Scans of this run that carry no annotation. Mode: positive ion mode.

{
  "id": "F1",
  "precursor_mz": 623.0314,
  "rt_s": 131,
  "ions": [[623.031, 100], [540.005, 97], [477.990, 40], [558.016, 33], [475.992, 26], [455.989, 22], [393.967, 22], [413.979, 19], [415.970, 16], [331.954, 14], [541.012, 12], [289.944, 10], [351.959, 9], [457.983, 9]]
}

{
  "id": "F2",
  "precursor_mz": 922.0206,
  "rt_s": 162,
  "ions": [[301.074, 100], [922.017, 98], [302.079, 22], [303.067, 9], [304.056, 4], [554.502, 3], [201.986, 3], [226.010, 3]]
}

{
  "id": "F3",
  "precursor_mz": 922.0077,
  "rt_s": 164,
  "ions": [[922.015, 100], [301.070, 22], [677.949, 4], [677.997, 4], [622.009, 3], [666.886, 3], [145.072, 3], [502.911, 3], [581.939, 3]]
}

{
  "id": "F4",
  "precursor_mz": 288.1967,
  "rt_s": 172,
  "ions": [[288.195, 100], [273.167, 13], [132.043, 3], [153.021, 3], [236.104, 3], [117.970, 3], [177.061, 3], [152.118, 3], [274.156, 3], [199.088, 3]]
}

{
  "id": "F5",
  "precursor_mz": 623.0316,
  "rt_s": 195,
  "ions": [[540.006, 100], [623.032, 99], [477.988, 42], [558.017, 36], [455.984, 25], [475.994, 24], [393.969, 24], [413.978, 17], [331.952, 14], [415.973, 14], [541.008, 12], [351.962, 10], [457.986, 10], [289.941, 6]]
}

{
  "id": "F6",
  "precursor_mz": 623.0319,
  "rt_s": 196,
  "ions": [[540.006, 100], [623.032, 91], [477.989, 37], [558.016, 36], [475.995, 26], [393.970, 21], [455.988, 19], [331.953, 18], [413.976, 17], [415.972, 13], [351.959, 11], [541.009, 11], [289.941, 8], [457.986, 7]]
}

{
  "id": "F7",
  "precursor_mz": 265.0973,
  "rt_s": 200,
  "ions": [[206.082, 100], [247.091, 61], [219.091, 27], [207.087, 22], [185.068, 21], [206.049, 16], [236.092, 11], [220.092, 10], [167.061, 9], [235.085, 9], [248.095, 9], [234.068, 8], [187.069, 7], [249.098, 7]]
}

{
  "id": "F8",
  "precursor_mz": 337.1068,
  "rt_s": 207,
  "ions": [[255.063, 100], [256.065, 33], [199.074, 20], [237.044, 9], [255.005, 9], [227.075, 8], [137.017, 8], [258.084, 6], [162.030, 5], [331.214, 5], [256.008, 5], [209.094, 5], [96.039, 4], [115.086, 4]]
}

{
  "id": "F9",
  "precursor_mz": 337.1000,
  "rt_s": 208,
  "ions": [[255.065, 100], [256.061, 18], [199.075, 12], [257.066, 7], [137.027, 5], [126.017, 5], [221.096, 4], [223.076, 3], [279.155, 3], [129.073, 3], [184.067, 3], [229.074, 3]]
}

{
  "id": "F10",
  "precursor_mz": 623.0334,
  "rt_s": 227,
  "ions": [[540.007, 100], [623.032, 97], [477.990, 42], [558.018, 34], [393.970, 25], [475.991, 24], [455.986, 23], [415.970, 17], [413.973, 17], [331.953, 12], [541.006, 11], [351.959, 10], [289.943, 8], [457.986, 6]]
}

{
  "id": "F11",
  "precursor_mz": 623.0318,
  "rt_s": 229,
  "ions": [[540.006, 100], [623.030, 99], [477.987, 49], [558.017, 36], [393.969, 25], [455.986, 25], [475.995, 25], [331.954, 18], [415.973, 18], [413.977, 16], [351.956, 11], [541.006, 11], [289.945, 10], [457.985, 8]]
}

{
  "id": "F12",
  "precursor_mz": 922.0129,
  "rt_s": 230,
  "ions": [[922.010, 100], [685.172, 6], [789.981, 5], [574.216, 4], [574.263, 4], [301.118, 4], [552.227, 3], [821.409, 3]]
}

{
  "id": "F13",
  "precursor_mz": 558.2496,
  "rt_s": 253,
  "ions": [[558.246, 100], [536.210, 9], [524.243, 7], [540.212, 7], [247.174, 6], [412.247, 6], [522.249, 6], [220.020, 6], [524.213, 6], [538.250, 5], [301.056, 5], [414.113, 5], [187.105, 5], [157.086, 5]]
}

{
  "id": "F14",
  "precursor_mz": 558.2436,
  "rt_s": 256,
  "ions": [[555.251, 100], [556.238, 59], [554.241, 36], [337.245, 24], [506.239, 17], [524.247, 17], [484.246, 15], [537.230, 14], [538.224, 13], [148.007, 12], [539.245, 10], [185.133, 9], [519.225, 9], [522.214, 9]]
}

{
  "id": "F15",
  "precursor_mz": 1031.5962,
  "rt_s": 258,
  "ions": [[462.267, 100], [480.276, 45], [463.269, 34], [498.289, 27], [337.252, 14], [481.279, 14], [516.298, 8], [464.265, 8], [499.291, 8], [319.237, 4], [482.284, 4], [338.254, 4], [462.130, 3], [1031.595, 3]]
}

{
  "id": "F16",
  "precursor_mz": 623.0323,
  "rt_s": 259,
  "ions": [[540.006, 100], [623.034, 88], [477.989, 46], [558.016, 33], [475.994, 24], [393.971, 23], [455.984, 19], [415.972, 16], [413.975, 14], [541.008, 14], [331.953, 12], [351.960, 8], [457.986, 7], [289.941, 7]]
}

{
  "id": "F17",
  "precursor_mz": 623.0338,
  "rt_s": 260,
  "ions": [[540.005, 100], [623.032, 91], [477.990, 42], [558.016, 35], [475.995, 24], [393.968, 21], [455.989, 20], [413.981, 16], [415.973, 12], [331.954, 12], [541.010, 11], [351.960, 9], [289.943, 9], [353.956, 6]]
}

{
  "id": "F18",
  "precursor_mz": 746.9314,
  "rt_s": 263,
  "ions": [[480.276, 100], [481.281, 30], [498.289, 27], [464.276, 20], [462.265, 19], [126.020, 13], [482.281, 12], [355.260, 9], [337.251, 9], [499.292, 8], [465.282, 7], [463.269, 4], [500.288, 4], [483.276, 3]]
}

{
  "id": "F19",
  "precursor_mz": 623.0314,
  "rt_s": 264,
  "ions": [[540.006, 100], [623.031, 97], [477.988, 42], [558.017, 34], [393.969, 24], [475.993, 23], [455.986, 21], [415.972, 17], [413.976, 17], [541.009, 13], [331.951, 12], [351.959, 11], [289.944, 8], [457.987, 7]]
}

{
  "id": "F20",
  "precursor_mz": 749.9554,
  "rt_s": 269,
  "ions": [[464.281, 100], [465.284, 32], [482.292, 12], [466.283, 8], [483.295, 3], [339.267, 3], [467.284, 2], [500.306, 2]]
}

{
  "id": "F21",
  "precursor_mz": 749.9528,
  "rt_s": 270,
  "ions": [[464.281, 100], [465.285, 30], [482.293, 12], [466.281, 9], [483.296, 4], [339.266, 3], [500.305, 2]]
}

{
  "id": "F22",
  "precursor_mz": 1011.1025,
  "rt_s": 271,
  "ions": [[522.286, 100], [464.281, 97], [482.294, 42], [523.290, 32], [465.284, 30], [500.303, 16], [483.293, 12], [504.275, 10], [999.609, 10], [466.280, 10], [524.291, 8], [1000.613, 6], [501.308, 5], [484.291, 4]]
}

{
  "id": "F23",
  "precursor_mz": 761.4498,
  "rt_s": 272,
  "ions": [[464.281, 100], [522.284, 60], [465.285, 31], [486.265, 26], [504.276, 25], [523.289, 19], [482.292, 14], [505.274, 10], [466.280, 9], [487.265, 8], [524.285, 6], [148.001, 5], [483.295, 5], [339.267, 4]]
}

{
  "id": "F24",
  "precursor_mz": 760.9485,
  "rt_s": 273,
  "ions": [[464.282, 100], [522.285, 63], [465.285, 30], [504.275, 29], [486.265, 24], [523.288, 17], [482.294, 15], [466.282, 11], [505.278, 7], [487.268, 7], [524.289, 5], [483.298, 4], [339.267, 3], [148.003, 3]]
}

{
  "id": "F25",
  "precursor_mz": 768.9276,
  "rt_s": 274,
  "ions": [[464.281, 100], [465.288, 32], [522.286, 17], [466.283, 12], [482.295, 8], [502.234, 6], [339.266, 6], [486.265, 6], [523.290, 5], [504.279, 4], [208.063, 3], [464.158, 3], [126.020, 3], [503.232, 3]]
}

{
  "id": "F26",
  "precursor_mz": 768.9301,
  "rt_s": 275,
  "ions": [[464.281, 100], [465.284, 25], [522.286, 16], [466.281, 11], [502.228, 8], [504.275, 8], [486.263, 6], [482.287, 6], [523.287, 6], [339.263, 5], [126.021, 4], [503.231, 4], [208.063, 3], [483.289, 3]]
}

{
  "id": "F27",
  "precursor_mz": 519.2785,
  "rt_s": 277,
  "ions": [[486.264, 100], [464.282, 80], [148.003, 60], [502.227, 47], [465.284, 27], [504.273, 20], [201.163, 18], [339.267, 14], [126.020, 12], [503.237, 11], [208.062, 11], [487.266, 10], [466.279, 10], [215.180, 9]]
}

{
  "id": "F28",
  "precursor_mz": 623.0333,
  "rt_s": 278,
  "ions": [[540.007, 100], [623.032, 88], [477.988, 37], [558.016, 36], [393.970, 25], [475.995, 25], [455.988, 20], [413.977, 14], [415.973, 13], [541.009, 11], [331.953, 11], [351.960, 9], [289.941, 7], [457.982, 7]]
}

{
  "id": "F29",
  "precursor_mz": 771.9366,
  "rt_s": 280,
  "ions": [[464.283, 100], [522.283, 42], [465.284, 39], [504.275, 22], [486.265, 19], [523.291, 13], [466.281, 11], [502.231, 8], [339.264, 7], [487.263, 6], [482.292, 5], [524.295, 5], [503.232, 5], [505.284, 4]]
}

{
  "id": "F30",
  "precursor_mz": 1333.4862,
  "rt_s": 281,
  "ions": [[464.284, 100], [999.608, 73], [482.298, 62], [500.300, 41], [1000.619, 34], [465.284, 24], [1001.619, 19], [483.298, 19], [466.287, 11], [484.286, 8], [466.255, 8], [501.309, 8], [464.187, 7], [981.598, 6]]
}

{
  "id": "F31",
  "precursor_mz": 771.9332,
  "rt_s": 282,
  "ions": [[464.283, 100], [522.287, 59], [465.285, 33], [504.277, 22], [486.263, 20], [523.290, 17], [502.233, 11], [466.287, 10], [505.276, 8], [524.281, 8], [482.283, 7], [339.266, 6], [487.257, 5], [544.243, 4]]
}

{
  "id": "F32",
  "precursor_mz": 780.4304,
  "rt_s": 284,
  "ions": [[464.280, 100], [522.286, 41], [544.268, 40], [465.283, 23], [486.268, 23], [504.274, 21], [523.287, 14], [201.168, 12], [466.280, 11], [487.265, 9], [545.279, 9], [467.285, 8], [339.276, 7], [502.232, 6]]
}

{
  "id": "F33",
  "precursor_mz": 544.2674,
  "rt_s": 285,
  "ions": [[544.266, 100], [542.235, 4], [541.252, 3], [538.241, 3], [526.270, 2], [527.269, 2], [521.242, 2], [524.227, 2], [502.220, 2], [187.095, 2], [384.144, 2], [540.198, 1], [508.251, 1], [184.068, 1]]
}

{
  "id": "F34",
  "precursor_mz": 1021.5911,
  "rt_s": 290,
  "ions": [[522.281, 100], [544.271, 41], [504.272, 22], [464.280, 22], [486.265, 19], [523.287, 16], [524.297, 13], [545.273, 11], [465.289, 10], [546.263, 10], [505.286, 8], [478.254, 7], [487.279, 7], [520.266, 6]]
}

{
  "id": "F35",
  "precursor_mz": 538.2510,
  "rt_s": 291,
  "ions": [[538.249, 100], [520.241, 21], [502.227, 9], [521.243, 8], [184.069, 8], [522.232, 3], [148.001, 3], [208.044, 3], [401.334, 3], [135.105, 3], [131.093, 3], [478.330, 2], [503.235, 2], [519.213, 2]]
}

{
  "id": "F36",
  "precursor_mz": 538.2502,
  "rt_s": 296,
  "ions": [[538.248, 100], [184.072, 46], [520.244, 22], [520.208, 8], [104.105, 7], [502.232, 6], [126.022, 6], [459.284, 6], [439.318, 5], [185.077, 4], [521.240, 4], [125.001, 3], [255.036, 3], [269.185, 3]]
}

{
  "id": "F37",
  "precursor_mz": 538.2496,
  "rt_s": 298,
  "ions": [[538.248, 100], [161.979, 25], [184.072, 17], [520.251, 9], [135.115, 8], [520.206, 8], [439.313, 8], [171.119, 7], [199.147, 6], [185.075, 6], [206.936, 6], [339.266, 5], [521.225, 5], [227.180, 5]]
}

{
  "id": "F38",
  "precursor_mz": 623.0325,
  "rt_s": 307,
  "ions": [[540.005, 100], [623.030, 80], [477.988, 39], [558.016, 38], [475.995, 25], [393.973, 24], [455.986, 22], [413.978, 17], [415.973, 16], [541.007, 13], [331.953, 12], [351.965, 9], [289.940, 7], [457.985, 7]]
}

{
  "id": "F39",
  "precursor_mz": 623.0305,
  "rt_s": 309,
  "ions": [[623.032, 100], [540.005, 98], [477.992, 40], [558.016, 35], [475.996, 31], [393.969, 23], [455.989, 17], [413.977, 14], [331.953, 14], [415.972, 12], [541.012, 11], [351.960, 10], [289.944, 10], [373.964, 7]]
}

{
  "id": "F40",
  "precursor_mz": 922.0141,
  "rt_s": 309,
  "ions": [[922.013, 100], [544.262, 14], [545.278, 5], [776.183, 5], [301.128, 4], [565.212, 4], [850.488, 4]]
}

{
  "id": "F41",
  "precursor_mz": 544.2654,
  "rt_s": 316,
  "ions": [[544.260, 100], [184.067, 8], [201.164, 7], [527.246, 7], [287.185, 7], [464.291, 7], [339.270, 6], [107.041, 5], [133.094, 5], [262.153, 5], [349.933, 5], [339.232, 4]]
}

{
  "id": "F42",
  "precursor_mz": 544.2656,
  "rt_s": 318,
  "ions": [[544.265, 100], [464.271, 9], [542.233, 7], [106.075, 6], [363.651, 6], [245.209, 4], [323.234, 4], [97.062, 4], [255.230, 4], [201.165, 4], [126.012, 4], [488.196, 4], [505.327, 4], [505.270, 4]]
}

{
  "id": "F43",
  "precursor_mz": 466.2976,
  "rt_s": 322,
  "ions": [[184.073, 100], [104.105, 16], [126.023, 15], [201.164, 12], [208.059, 11], [215.175, 8], [124.996, 7], [135.121, 7], [105.068, 5], [161.128, 5], [189.126, 5], [175.114, 4], [107.988, 4], [159.114, 4]]
}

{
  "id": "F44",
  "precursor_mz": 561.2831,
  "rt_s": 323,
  "ions": [[526.289, 100], [142.937, 81], [148.000, 48], [184.073, 29], [527.298, 24], [528.310, 14], [544.306, 10], [528.269, 8], [540.220, 6], [526.135, 6], [544.259, 6], [545.322, 6], [255.202, 5], [540.272, 5]]
}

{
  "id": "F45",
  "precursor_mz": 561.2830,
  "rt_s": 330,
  "ions": [[142.936, 100], [561.283, 13], [441.332, 11], [148.003, 9], [528.307, 5], [144.935, 4], [160.946, 3], [365.319, 3], [559.274, 3], [442.324, 2]]
}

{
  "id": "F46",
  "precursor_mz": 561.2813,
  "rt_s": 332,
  "ions": [[142.936, 100], [505.234, 27], [104.108, 17], [561.274, 14], [441.327, 8], [146.978, 7], [160.943, 6], [142.880, 5], [442.351, 4], [148.003, 4], [119.086, 4], [442.319, 4], [162.955, 4], [459.348, 4]]
}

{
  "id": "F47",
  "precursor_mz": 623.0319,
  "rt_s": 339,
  "ions": [[540.005, 100], [623.033, 81], [477.989, 38], [558.017, 24], [393.974, 23], [475.991, 21], [455.987, 19], [415.972, 14], [541.012, 12], [331.952, 11], [413.974, 10], [289.946, 8], [457.976, 8], [351.955, 7]]
}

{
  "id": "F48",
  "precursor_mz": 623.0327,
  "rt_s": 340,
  "ions": [[623.031, 100], [540.007, 91], [477.988, 40], [558.018, 31], [475.994, 25], [393.971, 19], [455.985, 16], [541.009, 14], [413.979, 13], [415.971, 13], [331.953, 10], [351.956, 9], [289.943, 8], [457.983, 6]]
}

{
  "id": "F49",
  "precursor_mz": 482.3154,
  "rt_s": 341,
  "ions": [[184.070, 100], [299.260, 15], [201.164, 14], [464.276, 13], [124.996, 12], [104.105, 11], [199.144, 11], [482.309, 10], [185.074, 10], [145.106, 8], [133.099, 8], [135.118, 8], [215.182, 7], [339.274, 7]]
}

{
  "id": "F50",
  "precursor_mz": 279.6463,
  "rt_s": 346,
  "ions": [[184.073, 100], [228.974, 21], [216.972, 18], [104.108, 16], [240.098, 13], [198.963, 11], [190.967, 11], [246.995, 10], [124.997, 10], [149.017, 9], [112.988, 9], [254.997, 8], [136.929, 7], [181.027, 7]]
}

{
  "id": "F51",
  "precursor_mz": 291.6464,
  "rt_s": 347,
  "ions": [[184.073, 100], [216.978, 47], [104.106, 39], [228.975, 34], [240.098, 20], [124.999, 19], [149.008, 18], [190.961, 16], [198.963, 16], [167.017, 14], [112.989, 14], [151.111, 13], [244.025, 11], [192.960, 11]]
}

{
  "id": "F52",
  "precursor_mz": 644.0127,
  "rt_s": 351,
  "ions": [[339.288, 100], [188.088, 33], [340.291, 22], [558.316, 15], [152.068, 14], [220.032, 11], [140.069, 9], [122.062, 8], [206.104, 8], [294.076, 7], [189.095, 7], [559.307, 7], [606.339, 6], [540.313, 6]]
}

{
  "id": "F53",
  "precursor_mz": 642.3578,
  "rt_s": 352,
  "ions": [[339.290, 100], [188.091, 54], [340.293, 22], [152.068, 15], [140.070, 13], [206.104, 13], [294.072, 12], [540.307, 12], [558.324, 12], [220.038, 8], [189.095, 7], [341.292, 5], [122.056, 5], [134.053, 5]]
}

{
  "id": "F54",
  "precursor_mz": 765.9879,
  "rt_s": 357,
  "ions": [[518.322, 100], [104.105, 46], [459.244, 43], [519.328, 22], [496.328, 20], [460.245, 13], [184.075, 8], [522.347, 7], [518.204, 7], [544.339, 7], [497.346, 5], [461.251, 5], [519.235, 4], [520.288, 4]]
}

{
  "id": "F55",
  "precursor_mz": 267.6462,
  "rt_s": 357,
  "ions": [[184.072, 100], [216.976, 29], [104.105, 26], [228.975, 23], [190.962, 18], [167.027, 17], [254.982, 16], [124.994, 10], [149.005, 10], [234.996, 10], [136.932, 10], [105.110, 10], [98.984, 10], [172.979, 7]]
}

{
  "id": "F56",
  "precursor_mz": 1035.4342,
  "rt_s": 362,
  "ions": [[544.336, 100], [518.322, 65], [529.203, 59], [522.354, 43], [485.264, 42], [292.091, 40], [104.105, 40], [545.343, 39], [184.072, 31], [530.201, 27], [523.360, 23], [459.252, 13], [518.228, 13], [519.321, 9]]
}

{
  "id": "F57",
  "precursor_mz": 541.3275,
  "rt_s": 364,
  "ions": [[485.262, 100], [104.105, 27], [339.288, 13], [146.980, 11], [486.271, 7], [184.073, 6], [504.344, 4]]
}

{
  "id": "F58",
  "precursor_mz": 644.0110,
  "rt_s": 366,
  "ions": [[341.303, 100], [342.306, 27], [220.036, 14], [286.070, 9], [644.003, 8], [268.054, 6], [343.308, 5], [188.088, 5], [206.103, 3], [341.223, 3], [339.297, 2], [608.360, 2], [285.266, 2], [560.334, 2]]
}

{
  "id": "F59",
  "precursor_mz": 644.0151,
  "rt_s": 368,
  "ions": [[341.302, 100], [220.037, 27], [342.304, 19], [188.095, 7], [341.228, 7], [268.049, 6], [285.280, 5], [267.242, 5], [184.074, 5], [343.296, 5], [339.277, 4], [109.100, 4], [142.935, 4], [122.043, 3]]
}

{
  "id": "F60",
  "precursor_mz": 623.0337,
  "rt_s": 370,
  "ions": [[623.034, 100], [540.004, 90], [477.993, 35], [475.994, 30], [558.015, 29], [393.965, 21], [455.984, 19], [413.976, 16], [415.959, 14], [351.960, 12], [541.006, 11], [331.954, 10], [269.936, 9], [333.949, 9]]
}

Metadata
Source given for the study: animalia
MS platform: maXis
Preparation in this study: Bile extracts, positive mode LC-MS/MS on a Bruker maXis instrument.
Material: bile
Method: positive mode LC-MS/MS, maXis
Title: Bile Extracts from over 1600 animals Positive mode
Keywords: Bile Acids, Animals, Bile Salts
